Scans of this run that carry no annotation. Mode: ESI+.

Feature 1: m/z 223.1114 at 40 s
107.049;44,
118.065;49,
119.073;213,
120.080;109,
131.054;49,
158.094;148,
176.107;1000,
177.108;101,
223.115;85

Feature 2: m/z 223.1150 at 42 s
118.064;46,
119.072;105,
120.079;47,
158.095;112,
176.108;1000,
177.110;82

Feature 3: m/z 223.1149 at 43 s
119.073;72,
158.096;155,
176.106;1000,
177.110;93,
223.111;43

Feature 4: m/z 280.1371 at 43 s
84.047;101,
104.053;151,
105.004;59,
116.069;461,
119.051;101,
121.061;78,
136.075;1000,
137.077;208,
142.047;61,
150.060;145,
185.090;57,
203.104;55,
213.088;61,
233.129;59

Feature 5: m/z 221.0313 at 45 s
119.073;224,
143.072;55,
158.096;111,
176.107;1000

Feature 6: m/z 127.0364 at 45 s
84.959;99,
100.989;39,
105.034;46,
108.026;46,
108.045;67,
120.986;76,
125.080;37,
127.039;1000

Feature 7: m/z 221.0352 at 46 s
107.051;48,
118.069;88,
120.082;64,
123.078;42,
133.064;45,
140.114;44,
158.095;141,
159.085;44,
176.106;1000,
177.111;133,
195.999;70,
196.960;55,
209.066;44

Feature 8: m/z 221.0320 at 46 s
87.101;60,
111.104;54,
112.969;50,
119.071;93,
121.064;58,
132.073;40,
150.081;54,
158.098;192,
162.087;48,
168.998;69,
176.108;1000,
177.055;40,
183.055;58,
193.040;77

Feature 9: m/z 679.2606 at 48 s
168.948;78,
276.122;66,
316.132;78,
337.100;375,
344.219;78,
352.971;107,
364.717;75,
365.135;1000,
366.144;231,
367.144;72,
373.165;69,
481.937;81,
512.191;75,
559.990;112

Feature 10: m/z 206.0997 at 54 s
118.064;86,
142.062;70,
143.072;92,
144.080;103,
146.060;374,
159.092;113,
170.060;69,
188.071;1000,
189.076;122

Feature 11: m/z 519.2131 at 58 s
116.070;79,
160.103;76,
174.103;79,
188.070;907,
189.073;186,
205.097;1000,
229.078;72,
318.931;83,
333.027;86,
369.961;100,
422.808;76,
443.370;100,
447.146;83,
489.509;107

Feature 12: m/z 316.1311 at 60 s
105.034;100,
149.059;1000,
150.063;102

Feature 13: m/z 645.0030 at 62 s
105.031;625,
194.026;675,
334.223;600,
337.112;1000,
387.079;700,
408.982;600,
412.971;750,
459.914;775,
481.045;575,
504.190;725,
519.072;575,
520.889;700,
540.977;600,
645.010;925

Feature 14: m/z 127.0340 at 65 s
81.033;161,
84.046;161,
84.959;1000,
90.903;134,
92.050;107,
102.949;168,
102.971;329,
109.026;107,
110.033;107

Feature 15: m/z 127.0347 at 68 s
81.031;64,
84.961;278,
86.966;53,
108.043;40,
115.025;66,
116.970;51,
120.983;104,
127.038;1000

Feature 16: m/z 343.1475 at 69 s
105.031;220,
106.037;71,
109.067;62,
116.070;77,
130.996;62,
163.052;111,
163.077;1000,
164.076;291,
165.052;102,
264.146;68,
272.944;108,
273.082;65,
291.111;65,
337.992;96

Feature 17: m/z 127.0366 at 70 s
82.064;34,
84.958;57,
102.968;66,
108.045;114,
111.992;40,
115.041;74,
127.039;1000

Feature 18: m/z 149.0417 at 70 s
88.041;126,
91.057;142,
105.032;1000,
106.036;102,
115.980;91,
122.019;205,
127.000;126,
128.021;110,
130.011;110

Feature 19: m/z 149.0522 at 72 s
84.960;72,
86.019;66,
105.033;1000,
106.037;92,
111.928;161,
121.065;132,
125.027;178,
128.022;62,
130.086;76,
132.001;82,
146.041;82

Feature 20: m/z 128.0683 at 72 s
90.953;1000,
116.973;581

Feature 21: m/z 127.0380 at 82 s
80.049;50,
81.036;82,
84.960;127,
85.967;62,
109.025;56,
116.971;54,
120.980;47,
127.039;1000

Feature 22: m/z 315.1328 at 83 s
105.032;129,
149.059;1000,
150.066;139

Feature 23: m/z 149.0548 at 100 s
77.040;178,
105.034;1000,
110.975;99,
122.020;74,
125.035;140,
127.002;116,
129.976;103,
132.009;165

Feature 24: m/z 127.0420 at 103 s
82.062;55,
84.959;420,
85.961;37,
102.972;90,
120.978;39,
127.038;1000

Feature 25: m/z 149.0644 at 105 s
77.038;79,
84.960;60,
88.017;75,
95.045;82,
97.066;57,
105.007;104,
105.033;1000,
106.036;113,
126.029;82,
130.004;69,
132.004;66

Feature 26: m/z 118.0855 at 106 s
117.725;31,
118.059;34,
118.086;1000,
118.120;155,
118.357;27

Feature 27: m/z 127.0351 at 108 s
80.047;78,
84.052;99,
84.960;169,
88.025;78,
98.058;96,
99.023;93,
102.968;69,
109.027;142,
110.060;48,
120.977;66,
127.039;1000

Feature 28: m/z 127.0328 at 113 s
79.052;412,
84.959;1000,
86.016;279,
102.978;559,
108.038;368,
109.026;324

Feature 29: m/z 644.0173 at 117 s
182.998;63,
354.699;102,
384.133;70,
412.224;83,
474.410;70,
480.059;66,
482.981;73,
538.588;66,
553.279;70,
572.137;73,
580.831;66,
582.268;75,
641.507;97,
644.012;1000

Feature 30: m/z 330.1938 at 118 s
86.095;69,
98.057;46,
105.033;85,
120.083;136,
126.055;42,
149.060;1000,
150.070;60,
183.150;84,
205.014;46,
244.079;48,
244.169;43,
317.175;43

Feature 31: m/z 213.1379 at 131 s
105.070;612,
140.106;57,
143.994;190,
149.944;55,
162.010;102,
171.073;86,
180.070;62,
180.997;52,
190.002;57,
195.110;57,
205.058;55,
213.136;1000

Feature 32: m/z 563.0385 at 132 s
156.012;53,
293.013;1000,
294.018;197,
295.012;122,
311.028;59

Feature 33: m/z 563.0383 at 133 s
293.014;1000,
294.011;185,
295.012;104,
311.029;58,
344.994;77,
357.125;44

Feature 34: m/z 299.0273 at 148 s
85.102;89,
116.026;131,
120.045;119,
136.035;141,
136.075;119,
149.054;101,
183.999;122,
199.999;92,
240.020;92,
254.118;135,
254.155;98,
283.176;110,
288.079;95,
299.023;1000

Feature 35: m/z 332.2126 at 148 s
86.094;64,
97.990;43,
132.101;72,
137.065;101,
149.016;42,
149.059;1000,
150.063;158,
173.129;115,
194.055;54,
201.123;49,
252.088;43,
302.056;52,
315.131;88,
332.213;130

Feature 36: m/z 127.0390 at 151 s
84.961;410,
101.035;130,
102.970;62,
109.099;71,
125.062;83,
127.037;1000

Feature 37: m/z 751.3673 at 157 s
126.054;234,
138.056;545,
186.073;162,
204.087;396,
312.188;183,
347.917;155,
357.913;141,
366.138;1000,
367.145;303,
521.354;135,
545.289;169,
670.338;183,
670.851;131,
751.377;155

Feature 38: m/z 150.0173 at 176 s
99.001;184,
105.034;815,
106.036;214,
119.091;155,
122.020;340,
126.996;194,
132.002;252,
133.052;311,
139.025;272,
145.058;233,
146.028;311,
146.998;379,
150.014;1000

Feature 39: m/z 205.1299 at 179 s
85.026;108,
97.013;78,
105.044;64,
147.026;78,
148.086;64,
164.076;102,
176.026;58,
180.041;93,
181.014;47,
195.032;174,
197.011;52,
205.130;1000

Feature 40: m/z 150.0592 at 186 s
105.035;961,
106.035;290,
138.029;369,
150.059;1000

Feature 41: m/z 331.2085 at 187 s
86.096;41,
105.033;60,
129.107;43,
149.059;1000,
167.092;49,
216.078;56,
222.097;42,
228.979;41,
311.029;43,
329.189;71,
331.211;609

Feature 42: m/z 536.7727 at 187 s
133.050;205,
211.085;114,
255.209;190,
260.857;123,
325.113;172,
432.353;120,
454.809;148,
457.212;663,
457.690;135,
487.741;126,
519.158;181,
527.762;181,
528.257;331,
536.769;1000

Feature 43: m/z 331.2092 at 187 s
105.033;74,
149.059;1000,
241.095;44,
331.211;630

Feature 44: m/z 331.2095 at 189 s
105.034;46,
149.059;697,
150.062;42,
329.197;93,
331.209;1000

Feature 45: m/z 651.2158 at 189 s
337.105;1000,
338.109;237,
592.383;54,
593.384;47

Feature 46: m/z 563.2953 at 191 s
145.046;132,
163.062;144,
273.223;130,
295.104;214,
457.206;223,
457.707;214,
490.352;276,
526.758;324,
527.256;206,
535.710;194,
535.765;1000,
536.268;766,
556.774;386,
557.274;144

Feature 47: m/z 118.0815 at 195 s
117.084;51,
118.086;1000,
118.123;102,
118.467;26

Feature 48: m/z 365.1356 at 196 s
84.081;56,
89.059;44,
129.105;56,
146.107;46,
147.116;60,
207.023;53,
221.994;46,
248.070;54,
313.056;65,
341.093;46,
341.673;51,
346.118;53,
347.316;65,
365.136;1000

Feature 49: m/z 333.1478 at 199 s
105.032;57,
149.060;1000,
150.060;101,
197.018;44,
255.108;89,
283.103;102,
283.129;45,
301.116;123,
302.119;43,
331.208;53

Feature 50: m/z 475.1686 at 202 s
144.064;105,
185.113;99,
271.115;126,
293.096;129,
299.139;961,
300.142;327,
337.106;126,
348.195;114,
381.430;108,
385.051;111,
431.382;102,
443.482;102,
473.239;117,
475.175;1000

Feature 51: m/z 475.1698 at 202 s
177.016;76,
210.121;90,
231.014;96,
255.130;68,
271.149;134,
284.115;124,
299.139;1000,
300.138;62,
328.993;74,
417.146;68,
417.400;62,
461.199;64,
473.029;92,
475.171;425

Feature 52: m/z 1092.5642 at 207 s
127.038;76,
141.017;55,
145.051;87,
166.116;49,
255.209;89,
754.045;44,
939.810;44,
1004.489;44,
1008.622;52,
1032.537;313,
1033.549;232,
1034.564;94,
1035.541;60,
1092.572;1000

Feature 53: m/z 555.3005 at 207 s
85.029;283,
145.050;295,
165.063;283,
256.212;211,
295.102;183,
414.349;243,
435.276;203,
457.202;633,
474.362;311,
519.258;271,
519.752;183,
527.766;1000,
528.266;462,
553.235;211

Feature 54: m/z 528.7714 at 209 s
195.935;84,
213.116;87,
240.123;89,
249.072;105,
318.181;111,
321.989;100,
331.107;87,
336.883;97,
338.947;82,
412.287;176,
443.215;95,
457.209;132,
457.708;95,
528.773;1000

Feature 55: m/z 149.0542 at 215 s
88.056;241,
95.050;304,
105.035;1000,
122.019;589,
130.083;196,
134.078;223,
144.985;179

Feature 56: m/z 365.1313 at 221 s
112.109;367,
148.044;405,
169.073;443,
185.059;430,
194.984;380,
215.021;317,
250.098;354,
251.212;430,
262.981;1000,
299.066;329,
319.730;392,
340.178;595,
347.136;405,
348.129;354

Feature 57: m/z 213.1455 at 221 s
84.961;61,
124.108;47,
125.986;59,
136.047;53,
139.062;120,
142.088;64,
143.999;78,
195.127;67,
207.020;64,
213.144;1000

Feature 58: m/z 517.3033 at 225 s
126.021;95,
159.115;108,
171.116;110,
199.148;142,
208.069;109,
213.160;116,
227.142;130,
239.180;94,
319.248;171,
337.252;457,
462.269;1000,
463.268;376,
480.274;375,
498.280;113

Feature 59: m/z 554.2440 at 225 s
165.019;49,
201.127;51,
205.048;58,
289.001;65,
337.103;75,
401.316;63,
406.149;70,
463.109;51,
479.267;53,
500.216;111,
501.215;104,
518.227;148,
536.238;119,
554.246;1000

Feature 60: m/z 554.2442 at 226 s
118.062;61,
135.005;68,
202.056;58,
222.982;75,
299.045;58,
496.523;61,
500.217;155,
501.207;61,
504.264;56,
518.231;196,
536.235;313,
539.277;92,
544.752;61,
554.244;1000

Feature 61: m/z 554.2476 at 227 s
116.070;44,
143.092;51,
148.004;48,
330.719;45,
375.167;49,
413.265;57,
456.350;49,
471.752;45,
500.218;108,
518.225;81,
518.298;49,
536.230;116,
538.229;48,
554.247;1000

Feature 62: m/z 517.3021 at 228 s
126.022;86,
185.133;95,
199.145;91,
209.135;104,
211.151;74,
227.145;74,
227.179;81,
319.236;68,
337.253;271,
462.267;1000,
463.267;176,
480.279;279,
481.281;70,
498.288;102

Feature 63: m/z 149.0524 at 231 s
98.978;413,
105.030;1000,
125.023;267,
128.020;400,
130.004;307,
130.045;320,
135.024;360,
138.055;400

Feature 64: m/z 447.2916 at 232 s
95.085;667,
129.075;722,
139.033;806,
151.815;750,
155.102;834,
159.922;806,
256.939;834,
284.695;667,
319.244;667,
336.837;695,
395.461;750,
433.139;695,
445.217;1000,
445.250;861

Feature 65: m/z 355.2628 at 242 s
145.102;457,
147.118;716,
181.122;482,
197.015;444,
199.150;592,
247.170;518,
259.168;457,
266.129;469,
267.076;469,
271.181;444,
312.985;531,
337.254;444,
341.980;642,
353.237;1000

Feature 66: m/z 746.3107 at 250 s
237.104;62,
252.123;56,
253.132;57,
279.112;91,
297.122;468,
298.134;60,
299.133;134,
345.229;46,
583.175;51,
583.258;1000,
584.257;373,
585.257;53,
727.307;44,
746.317;326

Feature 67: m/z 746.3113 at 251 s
225.068;58,
297.124;601,
298.123;136,
299.144;94,
433.178;67,
465.223;67,
495.216;62,
544.287;56,
583.103;75,
583.255;1000,
584.187;59,
584.261;275,
586.334;56,
746.313;349

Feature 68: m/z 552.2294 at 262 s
154.934;126,
305.136;117,
395.227;174,
413.236;440,
414.237;123,
431.243;277,
432.251;251,
493.199;140,
494.197;169,
511.205;369,
512.205;209,
529.218;1000,
530.222;263,
531.234;149

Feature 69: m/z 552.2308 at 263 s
313.128;99,
325.155;97,
395.225;224,
399.079;99,
413.236;381,
416.340;104,
431.246;157,
493.199;247,
494.175;102,
511.151;95,
511.207;337,
529.220;1000,
530.221;277,
531.221;120

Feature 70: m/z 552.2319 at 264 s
215.178;82,
357.270;82,
395.227;114,
407.059;59,
413.233;251,
414.235;91,
431.246;142,
493.193;313,
499.104;62,
511.205;365,
529.213;1000,
530.214;268,
531.196;68,
538.395;63

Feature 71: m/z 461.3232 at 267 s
100.951;104,
120.080;101,
140.995;84,
151.111;88,
163.070;117,
165.094;130,
175.065;94,
294.929;91,
301.149;101,
329.118;88,
396.177;94,
458.258;91,
459.816;153,
461.323;1000

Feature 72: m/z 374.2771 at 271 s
145.100;75,
159.118;99,
185.133;54,
213.165;76,
227.179;48,
239.179;108,
245.154;98,
247.169;59,
254.203;70,
273.186;45,
337.250;64,
355.264;1000,
356.267;256,
374.277;104

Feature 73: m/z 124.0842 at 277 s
79.056;52,
82.028;33,
83.063;47,
84.040;41,
124.086;1000

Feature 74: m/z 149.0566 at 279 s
99.004;29,
105.034;127,
130.035;31,
149.059;1000

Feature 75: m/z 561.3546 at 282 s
117.088;519,
149.058;577,
160.919;519,
161.132;942,
166.093;634,
223.054;577,
239.997;615,
279.926;788,
283.228;1000,
377.972;615,
460.979;557,
509.097;654,
520.065;538,
558.312;557

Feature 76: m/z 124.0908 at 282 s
123.057;52,
123.094;204,
124.087;1000

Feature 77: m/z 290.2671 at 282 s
75.065;508,
79.053;459,
90.974;558,
102.043;459,
105.032;475,
124.083;459,
140.033;475,
159.028;475,
176.980;475,
242.098;475,
242.247;1000,
247.092;541,
258.998;721,
272.131;787

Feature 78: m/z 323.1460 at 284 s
97.101;60,
109.025;90,
160.120;60,
177.006;60,
185.025;90,
226.037;69,
248.092;75,
251.068;96,
251.136;107,
291.162;96,
292.159;63,
300.139;102,
321.205;104,
323.145;1000

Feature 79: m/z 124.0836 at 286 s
79.021;44,
83.061;39,
84.057;36,
90.943;23,
102.971;24,
124.086;1000

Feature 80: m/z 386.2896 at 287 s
85.029;99,
99.044;95,
112.995;116,
149.060;88,
149.139;95,
159.020;163,
190.038;112,
219.141;88,
233.153;99,
311.140;105,
327.219;109,
371.248;133,
384.321;88,
386.295;1000

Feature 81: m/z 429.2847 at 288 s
204.890;78,
219.170;70,
231.924;72,
287.150;65,
297.207;70,
342.227;67,
375.125;70,
385.983;85,
389.249;112,
393.464;67,
413.119;70,
413.398;76,
427.302;130,
429.283;1000

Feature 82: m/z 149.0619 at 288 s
105.033;112,
124.037;63,
149.060;1000

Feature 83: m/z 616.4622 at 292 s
117.092;740,
243.938;650,
245.936;732,
246.922;764,
247.927;789,
289.944;496,
383.339;521,
384.340;667,
393.973;715,
455.986;553,
476.017;675,
540.007;967,
558.018;602,
616.458;1000

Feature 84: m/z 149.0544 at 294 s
105.013;367,
105.034;1000,
106.038;500,
108.048;416,
110.954;533

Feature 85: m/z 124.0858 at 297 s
83.060;29,
84.077;35,
100.038;32,
124.087;1000

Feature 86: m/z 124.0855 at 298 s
84.045;33,
84.959;75,
124.087;1000

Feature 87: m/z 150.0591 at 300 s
84.081;235,
105.033;1000,
110.061;154,
111.028;162,
133.073;140

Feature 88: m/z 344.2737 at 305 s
77.041;77,
85.031;333,
105.032;195,
125.075;66,
136.069;71,
163.073;401,
174.097;93,
175.078;71,
285.206;159,
324.696;71,
325.251;148,
327.206;77,
342.250;107,
344.279;1000

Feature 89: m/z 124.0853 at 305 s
99.953;48,
124.086;1000

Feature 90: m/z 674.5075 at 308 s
117.090;379,
121.099;258,
175.112;265,
175.131;508,
184.073;333,
196.858;242,
233.176;326,
278.922;250,
337.105;576,
365.144;394,
407.300;265,
447.241;303,
657.484;470,
674.507;1000

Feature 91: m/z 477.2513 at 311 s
346.157;64,
357.277;59,
413.239;421,
414.237;64,
415.289;90,
416.285;60,
431.250;399,
432.249;92,
433.300;52,
449.259;1000,
450.258;281,
451.260;120,
467.274;270,
468.266;65

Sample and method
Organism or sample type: Homo sapiens
Instrument: impact
Clinical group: healthy
Method: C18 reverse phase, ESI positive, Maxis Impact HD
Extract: ethanol-water (9:1)
Material: feces
Time: day 0
Dataset: Malawi Legume Study
Keywords: Stool, metabolomics
